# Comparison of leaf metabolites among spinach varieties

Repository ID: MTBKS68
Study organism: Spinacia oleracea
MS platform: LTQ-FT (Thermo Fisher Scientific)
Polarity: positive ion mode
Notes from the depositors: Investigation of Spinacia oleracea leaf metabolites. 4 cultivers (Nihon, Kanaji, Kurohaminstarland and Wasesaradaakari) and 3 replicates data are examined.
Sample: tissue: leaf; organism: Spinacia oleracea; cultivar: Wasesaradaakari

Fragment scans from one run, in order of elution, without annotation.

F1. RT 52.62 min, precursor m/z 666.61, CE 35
225.36 : 423; 343.14 : 432; 371.11 : 628; 398.20 : 1000; 413.19 : 421; 446.54 : 491; 513.62 : 681; 524.57 : 406; 557.51 : 534; 562.94 : 819; 586.26 : 608; 599.36 : 687; 620.17 : 942; 648.89 : 638

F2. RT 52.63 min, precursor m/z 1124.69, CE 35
995.57 : 71; 1038.45 : 32; 1066.52 : 1000; 1096.60 : 37; 1106.62 : 256

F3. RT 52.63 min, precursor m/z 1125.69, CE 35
995.57 : 32; 996.59 : 73; 1039.59 : 43; 1066.01 : 96; 1066.79 : 404; 1067.66 : 1000; 1097.66 : 42; 1106.78 : 108; 1107.63 : 279

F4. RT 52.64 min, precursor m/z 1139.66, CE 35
1010.57 : 41; 1081.56 : 1000; 1111.60 : 33; 1121.58 : 396

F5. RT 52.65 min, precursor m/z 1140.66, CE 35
1011.57 : 39; 1081.81 : 144; 1082.60 : 1000; 1122.56 : 448

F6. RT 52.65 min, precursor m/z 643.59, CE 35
381.27 : 56; 429.37 : 70; 430.17 : 44; 431.26 : 252; 438.13 : 33; 450.50 : 149; 464.39 : 36; 478.19 : 118; 525.90 : 55; 583.41 : 37; 611.06 : 71; 614.97 : 79; 625.29 : 1000; 626.32 : 227

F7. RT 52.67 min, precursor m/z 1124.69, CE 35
995.56 : 82; 1038.53 : 61; 1066.03 : 318; 1066.66 : 1000; 1096.64 : 48; 1106.58 : 352

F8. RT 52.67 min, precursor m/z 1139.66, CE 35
1010.53 : 46; 1053.55 : 34; 1081.59 : 1000; 1121.60 : 361

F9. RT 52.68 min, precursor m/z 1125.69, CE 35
996.67 : 63; 1039.59 : 39; 1066.82 : 152; 1067.61 : 1000; 1097.65 : 54; 1107.59 : 285

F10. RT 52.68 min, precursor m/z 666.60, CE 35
354.24 : 164; 442.77 : 156; 484.50 : 151; 500.75 : 1000; 501.64 : 780; 510.43 : 225; 534.37 : 299; 539.36 : 338; 541.88 : 423; 554.35 : 171; 560.78 : 336; 620.55 : 186; 649.49 : 308; 658.23 : 327

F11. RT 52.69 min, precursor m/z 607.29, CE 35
363.33 : 32; 395.25 : 306; 547.23 : 1000; 548.24 : 168; 575.25 : 68; 579.39 : 118

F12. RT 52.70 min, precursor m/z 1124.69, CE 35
994.76 : 33; 995.66 : 79; 1038.62 : 41; 1065.78 : 444; 1066.63 : 1000; 1096.75 : 35; 1105.76 : 84; 1106.67 : 270

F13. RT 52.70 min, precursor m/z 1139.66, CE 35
1010.59 : 44; 1081.53 : 1000; 1111.54 : 32; 1121.63 : 373

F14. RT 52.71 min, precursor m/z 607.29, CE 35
363.28 : 30; 395.22 : 329; 547.25 : 1000; 548.32 : 124; 575.21 : 62; 579.30 : 115

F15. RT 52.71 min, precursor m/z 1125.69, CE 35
996.69 : 64; 1039.78 : 32; 1066.78 : 192; 1067.60 : 1000; 1097.57 : 34; 1107.55 : 297

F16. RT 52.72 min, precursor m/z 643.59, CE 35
291.46 : 66; 431.16 : 317; 432.19 : 108; 436.25 : 47; 459.34 : 57; 478.37 : 235; 503.87 : 54; 520.52 : 60; 607.46 : 77; 611.57 : 117; 613.36 : 124; 625.25 : 1000; 626.34 : 152; 634.30 : 49

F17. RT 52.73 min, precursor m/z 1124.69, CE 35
995.64 : 75; 1038.50 : 51; 1065.92 : 170; 1066.65 : 1000; 1096.59 : 35; 1106.70 : 273

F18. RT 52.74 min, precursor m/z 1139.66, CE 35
1010.59 : 36; 1053.54 : 35; 1081.56 : 1000; 1111.67 : 31; 1121.59 : 405

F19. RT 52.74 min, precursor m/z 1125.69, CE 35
995.85 : 32; 996.61 : 69; 1039.65 : 50; 1066.99 : 335; 1067.65 : 1000; 1097.70 : 55; 1107.69 : 325

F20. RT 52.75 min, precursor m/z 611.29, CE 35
195.06 : 131; 196.24 : 87; 367.25 : 107; 397.24 : 394; 398.23 : 627; 399.24 : 768; 437.20 : 74; 438.23 : 117; 448.25 : 228; 449.18 : 755; 450.21 : 1000; 578.48 : 92; 579.32 : 294; 593.10 : 83

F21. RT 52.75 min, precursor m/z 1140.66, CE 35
1011.58 : 35; 1082.52 : 1000; 1122.10 : 46; 1122.72 : 346

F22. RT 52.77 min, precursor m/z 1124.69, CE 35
995.55 : 63; 1038.65 : 33; 1066.52 : 1000; 1096.66 : 40; 1106.71 : 223

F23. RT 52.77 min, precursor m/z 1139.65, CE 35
1010.58 : 39; 1053.68 : 36; 1081.56 : 1000; 1121.62 : 414

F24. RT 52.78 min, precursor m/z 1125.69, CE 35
996.63 : 60; 1066.03 : 38; 1067.50 : 1000; 1097.77 : 35; 1107.60 : 261

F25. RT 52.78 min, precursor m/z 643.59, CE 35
211.13 : 70; 369.50 : 69; 427.35 : 61; 430.18 : 136; 431.26 : 359; 432.36 : 83; 478.12 : 175; 479.17 : 52; 553.52 : 73; 597.53 : 58; 606.73 : 49; 625.21 : 1000; 626.33 : 98; 634.50 : 81

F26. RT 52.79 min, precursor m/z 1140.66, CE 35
1011.53 : 43; 1081.77 : 167; 1082.61 : 1000; 1112.51 : 33; 1122.06 : 97; 1122.70 : 370

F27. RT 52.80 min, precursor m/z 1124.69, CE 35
995.60 : 52; 1038.66 : 34; 1066.54 : 1000; 1096.64 : 30; 1106.64 : 246

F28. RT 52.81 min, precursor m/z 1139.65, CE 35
1010.46 : 41; 1053.59 : 41; 1081.58 : 1000; 1111.58 : 34; 1121.59 : 402

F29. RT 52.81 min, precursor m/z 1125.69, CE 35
996.58 : 63; 1039.65 : 35; 1066.77 : 136; 1067.62 : 1000; 1097.74 : 36; 1107.64 : 275

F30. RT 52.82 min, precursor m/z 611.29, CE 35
195.28 : 106; 196.22 : 100; 366.18 : 101; 367.17 : 123; 397.22 : 364; 398.23 : 618; 399.17 : 873; 436.17 : 80; 437.11 : 117; 438.11 : 106; 448.20 : 228; 449.20 : 794; 450.22 : 1000; 579.21 : 406

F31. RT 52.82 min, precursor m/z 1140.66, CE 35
1011.62 : 43; 1054.68 : 38; 1081.65 : 201; 1082.57 : 1000; 1112.63 : 31; 1122.51 : 465

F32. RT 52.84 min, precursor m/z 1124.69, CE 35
995.67 : 83; 1038.60 : 46; 1065.83 : 255; 1066.65 : 1000; 1096.71 : 45; 1106.57 : 323

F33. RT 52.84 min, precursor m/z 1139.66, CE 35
1010.54 : 34; 1053.54 : 36; 1081.59 : 1000; 1111.57 : 32; 1121.59 : 376

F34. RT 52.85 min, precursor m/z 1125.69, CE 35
995.82 : 37; 996.71 : 75; 1039.70 : 49; 1067.10 : 448; 1067.71 : 1000; 1097.59 : 55; 1107.63 : 384

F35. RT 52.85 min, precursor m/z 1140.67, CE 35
1011.65 : 36; 1082.50 : 1000; 1122.55 : 375

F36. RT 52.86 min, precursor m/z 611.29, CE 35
195.17 : 132; 196.14 : 74; 366.33 : 90; 367.29 : 93; 368.20 : 65; 370.18 : 93; 397.21 : 357; 398.27 : 593; 399.25 : 732; 438.22 : 89; 448.24 : 246; 449.23 : 722; 450.29 : 1000; 579.22 : 374

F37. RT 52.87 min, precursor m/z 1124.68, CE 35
995.64 : 69; 1038.71 : 37; 1066.53 : 1000; 1096.61 : 48; 1106.62 : 247

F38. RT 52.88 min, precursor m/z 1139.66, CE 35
1010.53 : 47; 1053.48 : 32; 1081.57 : 1000; 1121.58 : 354

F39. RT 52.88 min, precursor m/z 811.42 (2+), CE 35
666.21 : 163; 680.38 : 708; 723.03 : 174; 736.75 : 1000; 737.42 : 339; 788.48 : 232; 793.98 : 118; 995.35 : 56; 1065.52 : 52; 1066.46 : 94; 1164.47 : 112; 1165.46 : 227; 1166.59 : 64; 1222.56 : 119

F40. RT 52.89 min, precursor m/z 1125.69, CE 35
996.68 : 46; 1039.61 : 36; 1067.51 : 1000; 1097.63 : 38; 1107.69 : 227

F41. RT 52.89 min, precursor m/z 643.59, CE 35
236.22 : 64; 321.36 : 54; 431.02 : 507; 432.48 : 55; 443.28 : 56; 469.23 : 86; 478.33 : 220; 479.15 : 60; 507.40 : 47; 598.94 : 40; 612.15 : 40; 615.12 : 40; 625.29 : 1000; 626.41 : 115

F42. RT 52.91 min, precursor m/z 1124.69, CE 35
995.55 : 77; 1038.66 : 37; 1065.79 : 123; 1066.60 : 1000; 1096.66 : 35; 1106.59 : 277

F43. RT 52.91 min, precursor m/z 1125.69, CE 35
996.61 : 57; 1067.49 : 1000; 1097.63 : 32; 1107.60 : 246

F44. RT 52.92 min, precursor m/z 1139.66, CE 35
1010.63 : 46; 1081.61 : 1000; 1121.60 : 376

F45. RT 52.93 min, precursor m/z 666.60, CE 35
389.49 : 345; 412.42 : 262; 463.41 : 248; 490.14 : 658; 500.64 : 1000; 501.85 : 792; 508.03 : 342; 557.28 : 774; 563.48 : 303; 565.68 : 306; 607.15 : 360; 649.22 : 725; 652.26 : 334; 657.79 : 327

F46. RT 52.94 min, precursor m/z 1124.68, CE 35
995.73 : 71; 1038.64 : 43; 1065.86 : 262; 1066.63 : 1000; 1096.66 : 44; 1105.82 : 37; 1106.63 : 267

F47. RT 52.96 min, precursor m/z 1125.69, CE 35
995.78 : 31; 996.61 : 53; 1039.56 : 40; 1066.82 : 189; 1067.62 : 1000; 1097.65 : 39; 1107.59 : 283

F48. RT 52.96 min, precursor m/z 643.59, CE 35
349.51 : 89; 397.27 : 125; 399.53 : 88; 417.00 : 84; 429.08 : 68; 431.33 : 352; 449.34 : 91; 478.22 : 407; 597.03 : 78; 598.15 : 160; 615.35 : 65; 625.37 : 1000; 626.33 : 224; 629.56 : 100

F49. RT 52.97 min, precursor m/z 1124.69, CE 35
995.56 : 62; 1038.53 : 43; 1066.56 : 1000; 1096.66 : 40; 1106.66 : 234

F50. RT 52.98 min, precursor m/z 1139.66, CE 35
1010.50 : 35; 1053.54 : 33; 1081.52 : 1000; 1111.59 : 30; 1121.59 : 408

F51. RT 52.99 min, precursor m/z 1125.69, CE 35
996.60 : 71; 1039.66 : 42; 1066.81 : 285; 1067.64 : 1000; 1097.52 : 44; 1107.58 : 313

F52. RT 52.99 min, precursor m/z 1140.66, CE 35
1011.54 : 43; 1054.49 : 39; 1082.53 : 1000; 1122.66 : 368

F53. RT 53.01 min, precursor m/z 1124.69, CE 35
994.70 : 44; 995.61 : 67; 1038.57 : 44; 1065.71 : 491; 1066.64 : 1000; 1096.70 : 44; 1105.67 : 80; 1106.66 : 284

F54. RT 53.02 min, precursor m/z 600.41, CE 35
221.12 : 842; 222.22 : 329; 223.32 : 183; 388.34 : 186; 391.31 : 290; 392.37 : 238; 419.25 : 473; 420.35 : 384; 431.30 : 274; 432.33 : 248; 508.39 : 270; 543.35 : 185; 581.55 : 486; 582.35 : 1000

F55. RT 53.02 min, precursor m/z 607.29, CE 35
395.20 : 171; 547.33 : 1000; 548.31 : 69; 575.22 : 49; 579.34 : 47

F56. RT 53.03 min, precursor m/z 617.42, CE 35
209.21 : 81; 221.23 : 139; 222.25 : 60; 286.44 : 73; 317.35 : 60; 391.09 : 60; 405.30 : 68; 431.40 : 185; 510.75 : 76; 525.29 : 313; 559.45 : 126; 581.37 : 116; 584.33 : 68; 599.24 : 1000

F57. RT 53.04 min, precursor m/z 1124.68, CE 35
995.63 : 67; 1066.56 : 1000; 1096.61 : 46; 1106.57 : 244

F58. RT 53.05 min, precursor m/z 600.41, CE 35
221.18 : 834; 222.24 : 453; 388.26 : 223; 391.29 : 440; 392.35 : 234; 419.21 : 545; 420.31 : 510; 431.38 : 221; 432.36 : 260; 507.18 : 281; 508.39 : 320; 544.26 : 440; 581.48 : 705; 582.36 : 1000

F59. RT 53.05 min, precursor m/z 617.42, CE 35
221.12 : 130; 222.40 : 99; 233.28 : 73; 365.31 : 68; 391.30 : 118; 405.09 : 87; 408.89 : 61; 413.19 : 67; 445.09 : 72; 524.32 : 127; 525.44 : 295; 543.23 : 130; 581.42 : 130; 599.38 : 1000

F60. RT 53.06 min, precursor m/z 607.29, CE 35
395.21 : 141; 547.31 : 1000; 548.24 : 58; 575.20 : 46; 579.33 : 48
